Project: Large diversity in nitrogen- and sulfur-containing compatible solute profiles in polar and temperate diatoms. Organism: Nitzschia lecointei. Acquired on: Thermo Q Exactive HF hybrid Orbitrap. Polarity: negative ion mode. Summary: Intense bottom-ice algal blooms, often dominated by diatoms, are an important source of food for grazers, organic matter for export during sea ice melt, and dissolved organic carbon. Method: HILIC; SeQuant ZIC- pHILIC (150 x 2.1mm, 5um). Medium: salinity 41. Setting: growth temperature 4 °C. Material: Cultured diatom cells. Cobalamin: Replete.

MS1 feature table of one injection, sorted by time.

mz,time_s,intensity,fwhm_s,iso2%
61.004,956,2.8e5,26,-
111.008,956,1.1e5,15,-
61.006,957,2.7e5,10,-
61.017,957,2.4e5,20,-
114.935,957,1.6e5,5,-
95.979,959,2.1e5,146,-
64.000,959,1.6e5,13,-
115.003,959,9.4e4,8,-
82.040,960,5.7e5,4,-
175.062,960,5.0e5,6,-
95.024,960,4.8e5,9,-
65.997,960,4.3e5,6,-
93.008,960,4.2e5,9,-
108.019,960,4.0e5,4,-
111.055,960,3.6e5,14,-
166.061,960,1.7e5,17,-
152.046,960,1.7e5,18,-
138.030,960,1.6e5,6,-
160.062,960,1.6e5,8,-
72.008,960,1.5e5,17,-
108.056,960,1.5e5,22,-
100.039,960,1.4e5,9,-
214.080,960,2.1e5,25,-
216.909,961,1.6e5,8,-
87.044,961,1.5e5,17,-
133.013,961,1.1e5,6,-
116.927,962,4.6e5,104,-
61.998,962,2.3e5,7,-
114.935,962,1.5e5,7,-
249.970,962,1.0e5,9,-
119.060,963,1.3e5,11,-
113.023,963,1.2e5,17,-
164.939,963,1.1e5,10,-
61.027,965,3.4e5,34,-
84.008,965,1.4e5,18,-
148.952,965,1.4e5,12,-
88.003,965,8.6e4,10,-
134.035,967,6.6e5,7,-
146.035,967,2.3e5,18,-
191.093,967,1.6e5,8,-
112.984,967,1.3e5,7,-
143.107,967,9.8e4,7,-
165.078,968,1.1e5,17,-
133.040,970,2.3e5,21,-
84.019,970,2.1e5,15,-
146.072,970,2.0e5,20,-
178.062,970,2.0e5,16,-
225.089,970,1.8e5,14,-
152.046,970,1.8e5,10,-
210.078,970,1.7e5,28,-
191.057,970,1.4e5,11,-
129.091,970,1.4e5,8,-
213.088,970,1.2e5,7,-
175.062,971,3.8e5,15,-
61.036,971,3.7e5,56,-
60.979,971,2.7e5,45,-
141.001,972,1.0e5,16,-
147.030,972,9.3e4,13,-
61.004,973,3.1e5,12,-
110.024,973,1.1e5,19,-
61.008,974,1.8e5,21,-
111.008,974,1.5e5,9,-
113.035,975,1.7e5,27,-
174.067,975,1.5e5,22,-
164.082,975,1.0e5,8,-
144.056,976,3.4e5,12,-
119.024,976,2.6e5,32,-
135.055,976,1.7e5,27,-
110.043,976,1.6e5,47,-
72.008,976,1.6e5,5,-
228.089,976,1.5e5,17,-
93.033,977,2.8e5,76,-
87.044,977,1.2e5,18,-
161.045,978,4.2e5,57,-
114.935,978,1.9e5,50,-
138.019,978,1.4e5,6,-
91.021,978,1.3e5,33,-
73.028,978,1.5e5,6,-
205.160,979,6.3e5,694,-
249.970,979,1.4e5,18,-
237.125,979,1.4e5,50,-
171.011,980,1.0e5,7,-
135.067,981,1.0e5,9,-
60.869,982,6.7e5,8,-
227.541,982,2.1e5,53,-
210.059,983,2.0e5,42,-
112.985,983,1.6e5,10,-
196.976,983,1.4e5,8,-
171.067,985,7.2e5,9,-
90.009,985,5.3e5,8,-
156.056,985,1.8e5,19,-
64.000,985,1.4e5,13,-
328.880,985,1.1e5,9,-
96.056,986,1.7e5,51,-
133.059,986,1.2e5,7,-
163.062,987,7.0e5,25,-
134.035,987,6.9e5,7,-
98.024,987,5.8e5,27,-
133.051,987,5.0e5,6,-
82.040,987,4.3e5,6,-
95.024,987,4.2e5,6,-
110.035,987,4.1e5,8,-
162.067,987,4.0e5,8,-
65.997,987,3.9e5,6,-
124.051,987,3.5e5,9,-
125.035,987,3.5e5,9,-
202.073,987,2.9e5,15,-
61.005,987,2.3e5,14,-
185.083,987,2.2e5,10,-
115.075,987,1.5e5,32,-
94.029,987,1.5e5,6,-
120.019,987,1.4e5,7,-
148.952,987,1.2e5,18,-
159.067,988,6.5e5,6,-
150.066,988,5.7e5,9,-
107.024,988,5.1e5,6,-
189.078,988,4.8e5,7,-
60.957,988,3.7e5,70,-
149.046,988,3.6e5,7,-
138.066,988,3.4e5,6,-
116.024,988,3.1e5,10,-
119.024,988,2.9e5,6,-
146.035,988,2.8e5,9,-
190.073,988,2.6e5,13,-
191.057,988,2.0e5,7,-
161.082,988,1.9e5,8,-
164.046,988,1.8e5,19,-
96.969,988,1.7e5,19,-
139.050,988,1.7e5,9,-
152.046,988,1.6e5,11,-
88.003,988,1.4e5,6,-
224.906,988,1.2e5,23,-
123.019,988,1.1e5,7,-
85.028,989,1.2e5,8,-
301.806,989,9.0e4,8,-
108.039,990,1.3e5,11,-
60.869,991,6.8e5,5,-
61.017,992,2.0e5,14,-
113.023,992,1.6e5,25,-
190.918,993,1.6e5,11,-
138.019,993,1.1e5,9,-
227.546,994,1.6e5,10,-
72.008,994,1.4e5,19,-
60.869,995,6.0e5,8,-
112.984,995,1.1e5,10,-
73.028,995,1.7e5,27,-
82.029,996,6.5e5,9,-
171.067,996,6.5e5,4,-
175.062,996,5.7e5,4,-
123.055,996,5.6e5,9,-
121.040,996,5.5e5,4,-
186.078,996,5.4e5,14,-
90.009,996,5.1e5,12,-
147.067,996,5.0e5,9,-
149.046,996,4.2e5,27,-
93.008,996,4.0e5,6,-
108.019,996,4.0e5,9,-
133.040,996,3.4e5,7,-
146.035,996,3.0e5,8,-
166.061,996,2.6e5,9,-
108.056,996,2.3e5,8,-
191.057,996,2.1e5,7,-
213.088,996,2.1e5,11,-
183.067,996,2.0e5,7,-
117.019,996,1.7e5,24,-
123.019,996,1.5e5,7,-
205.073,996,1.4e5,12,-
99.008,996,1.2e5,9,-
80.011,997,1.4e5,34,-
198.078,999,2.8e5,28,-
134.071,999,1.9e5,17,-
150.030,999,1.7e5,8,-
109.941,999,1.2e5,30,-
61.027,1000,3.0e5,30,-
127.050,1000,1.9e5,10,-
110.043,1000,1.7e5,27,-
100.039,1000,1.3e5,20,-
118.941,1001,5.4e5,90,-
216.909,1001,1.8e5,9,-
249.970,1001,1.4e5,19,-
72.992,1001,1.3e5,8,-
141.001,1001,1.2e5,26,-
296.884,1001,1.1e5,9,-
105.935,1001,8.4e4,9,-
60.869,1002,6.5e5,5,-
164.939,1002,1.6e5,13,-
61.004,1003,3.1e5,15,-
328.880,1003,1.4e5,9,-
148.952,1003,9.6e4,16,-
101.060,1004,1.8e5,30,-
60.979,1005,2.9e5,22,-
194.905,1005,1.5e5,30,-
165.078,1006,1.1e5,15,-
133.051,1007,5.8e5,7,-
160.051,1007,4.2e5,7,-
187.062,1007,3.4e5,11,-
172.062,1007,3.2e5,6,-
146.035,1007,3.1e5,7,-
61.004,1007,2.7e5,16,-
216.089,1007,2.1e5,9,-
61.010,1007,1.8e5,22,-
225.089,1007,1.5e5,8,-
94.029,1007,1.5e5,32,-
87.044,1008,1.1e5,11,-
171.011,1008,1.0e5,8,-
88.003,1009,1.2e5,5,-
61.027,1010,2.4e5,9,-
206.163,1010,9.0e4,5,-
93.008,1011,4.0e5,17,-
137.940,1011,3.3e5,77,-
113.035,1011,1.9e5,18,-
138.030,1011,1.4e5,7,-
191.093,1011,1.3e5,19,-
64.000,1012,1.4e5,10,-
237.125,1012,9.6e4,7,-
131.035,1014,6.9e5,12,-
130.040,1014,6.2e5,8,-
186.078,1014,3.4e5,10,-
135.055,1014,1.7e5,14,-
210.078,1014,1.6e5,9,-
224.906,1014,1.4e5,14,-
60.967,1014,1.4e5,9,-
112.985,1014,1.2e5,14,-
228.089,1014,1.2e5,8,-
238.892,1014,1.8e5,11,-
115.075,1014,1.6e5,51,-
174.067,1014,1.3e5,10,-
61.004,1016,2.5e5,7,-
60.967,1016,1.8e5,9,-
173.083,1017,1.8e5,20,-
152.046,1017,1.8e5,17,-
110.043,1017,1.4e5,8,-
184.938,1017,1.4e5,16,-
89.023,1018,1.6e5,10,-
72.008,1018,1.5e5,10,-
149.008,1018,1.1e5,13,-
140.046,1019,1.6e5,7,-
84.008,1019,1.4e5,53,-
127.050,1019,1.1e5,9,-
232.896,1019,8.8e4,10,-
61.027,1020,2.9e5,17,-
61.998,1020,1.9e5,14,-
108.056,1020,1.3e5,12,-
194.906,1021,1.7e5,15,-
213.074,1022,1.8e5,6,-
296.883,1022,1.2e5,39,-
88.003,1023,1.0e5,7,-
110.024,1023,9.9e4,6,-
129.091,1023,9.7e4,6,-
99.008,1024,9.1e4,9,-
216.909,1026,1.1e5,12,-
148.952,1026,9.4e4,6,-
64.000,1027,1.5e5,19,-
166.957,1027,1.1e5,12,-
60.957,1028,3.1e5,31,-
141.001,1028,1.2e5,24,-
60.974,1029,1.9e5,10,-
112.984,1029,1.3e5,12,-
313.005,1029,9.9e4,7,-
228.932,1031,2.1e5,24,-
224.906,1031,1.7e5,41,-
164.939,1031,1.5e5,22,-
139.050,1031,1.4e5,5,-
73.028,1031,1.3e5,6,-
123.019,1031,1.2e5,10,-
128.034,1031,1.2e5,14,-
123.901,1032,1.1e5,11,-
105.935,1033,2.5e5,6,-
61.027,1034,2.9e5,11,-
115.039,1034,1.8e5,46,-
60.975,1034,1.5e5,10,-
80.011,1034,1.4e5,12,-
89.023,1035,1.3e5,14,-
184.938,1035,1.2e5,9,-
99.008,1035,8.7e4,10,-
194.905,1037,1.4e5,18,-
74.993,1037,1.3e5,6,-
258.882,1038,1.6e5,81,-
162.959,1039,2.6e5,101,-
148.952,1039,1.1e5,11,-
209.030,1040,1.6e5,13,-
96.969,1040,1.4e5,20,-
109.941,1041,1.3e5,32,-
262.908,1042,2.8e5,70,-
81.045,1043,7.1e5,9,-
149.046,1043,3.6e5,13,-
172.062,1043,2.9e5,11,-
203.094,1043,1.6e5,10,-
87.019,1043,1.3e5,38,-
185.083,1043,1.1e5,8,-
82.040,1044,6.8e5,6,-
175.062,1044,6.7e5,11,-
133.051,1044,6.3e5,11,-
157.051,1044,5.6e5,11,-
111.055,1044,5.2e5,10,-
65.997,1044,5.2e5,8,-
110.035,1044,5.2e5,12,-
147.067,1044,4.6e5,10,-
90.009,1044,4.0e5,15,-
99.019,1044,4.0e5,8,-
189.078,1044,4.0e5,10,-
121.040,1044,3.9e5,10,-
93.008,1044,3.5e5,20,-
60.957,1044,3.3e5,21,-
152.046,1044,3.2e5,10,-
125.035,1044,3.2e5,9,-
111.019,1044,2.7e5,23,-
160.051,1044,2.7e5,8,-
67.029,1044,2.7e5,7,-
166.062,1044,2.6e5,7,-
94.004,1044,2.3e5,5,-
164.046,1044,2.2e5,8,-
96.056,1044,2.1e5,15,-
113.035,1044,2.0e5,24,-
201.078,1044,2.0e5,8,-
205.073,1044,1.9e5,7,-
216.089,1044,1.9e5,8,-
174.067,1044,1.9e5,4,-
94.029,1044,1.9e5,35,-
188.057,1044,1.6e5,16,-
210.078,1044,1.6e5,30,-
104.024,1044,1.5e5,7,-
100.039,1044,1.5e5,9,-
72.008,1044,1.4e5,43,-
112.985,1044,1.1e5,8,-
159.030,1044,1.1e5,6,-
66.009,1046,6.9e5,8,-
124.051,1046,5.1e5,10,-
108.019,1046,4.7e5,7,-
138.066,1046,4.1e5,6,-
97.040,1046,3.7e5,9,-
150.030,1046,2.5e5,9,-
69.008,1046,2.4e5,6,-
173.046,1046,2.3e5,13,-
84.019,1046,2.0e5,5,-
140.046,1046,2.0e5,6,-
76.003,1046,2.0e5,19,-
134.072,1046,1.8e5,7,-
108.056,1046,1.8e5,11,-
98.035,1046,1.7e5,7,-
60.973,1046,1.6e5,15,-
135.030,1046,1.5e5,7,-
101.060,1046,1.2e5,15,-
107.024,1047,5.2e5,9,-
95.024,1047,5.1e5,11,-
162.067,1047,3.6e5,10,-
61.027,1047,3.0e5,22,-
165.078,1047,1.5e5,8,-
127.050,1047,1.4e5,12,-
112.039,1047,1.3e5,5,-
137.046,1047,1.3e5,11,-
183.067,1047,1.3e5,8,-
191.057,1047,1.2e5,8,-
137.035,1048,3.4e5,10,-
135.055,1048,1.5e5,20,-
198.954,1048,1.4e5,7,-
179.057,1048,1.0e5,9,-
119.061,1048,9.6e4,8,-
133.059,1049,1.8e5,12,-
74.993,1049,1.7e5,16,-
105.045,1050,7.1e5,12,-
130.040,1050,6.6e5,11,-
115.075,1050,1.4e5,19,-
80.011,1051,1.2e5,10,-
188.939,1053,2.0e5,14,-
100.039,1053,1.1e5,9,-
209.030,1054,1.1e5,15,-
166.062,1055,1.5e5,7,-
214.081,1055,1.4e5,14,-
174.078,1055,1.0e5,9,-
171.067,1056,5.6e5,22,-
61.005,1056,3.2e5,28,-
133.040,1056,2.5e5,9,-
85.028,1056,1.8e5,17,-
171.012,1056,1.5e5,10,-
178.062,1056,1.3e5,7,-
112.998,1056,1.1e5,22,-
130.040,1057,6.6e5,6,-
157.051,1057,6.4e5,6,-
186.078,1057,5.3e5,9,-
187.062,1057,3.7e5,4,-
173.083,1057,3.0e5,10,-
200.094,1057,1.8e5,8,-
128.034,1057,1.5e5,18,-
225.089,1057,1.5e5,5,-
120.019,1057,1.1e5,5,-
61.004,1058,3.6e5,28,-
61.017,1058,2.2e5,6,-
227.542,1058,2.0e5,5,-
210.059,1058,1.6e5,44,-
328.880,1059,1.9e5,65,-
114.935,1059,1.7e5,52,-
73.028,1059,1.5e5,25,-
194.906,1059,9.9e4,9,-
61.005,1062,2.4e5,28,-
166.054,1062,1.6e5,39,-
152.046,1065,1.7e5,7,-
101.060,1065,1.5e5,15,-
72.992,1065,1.2e5,8,-
100.039,1065,1.2e5,27,-
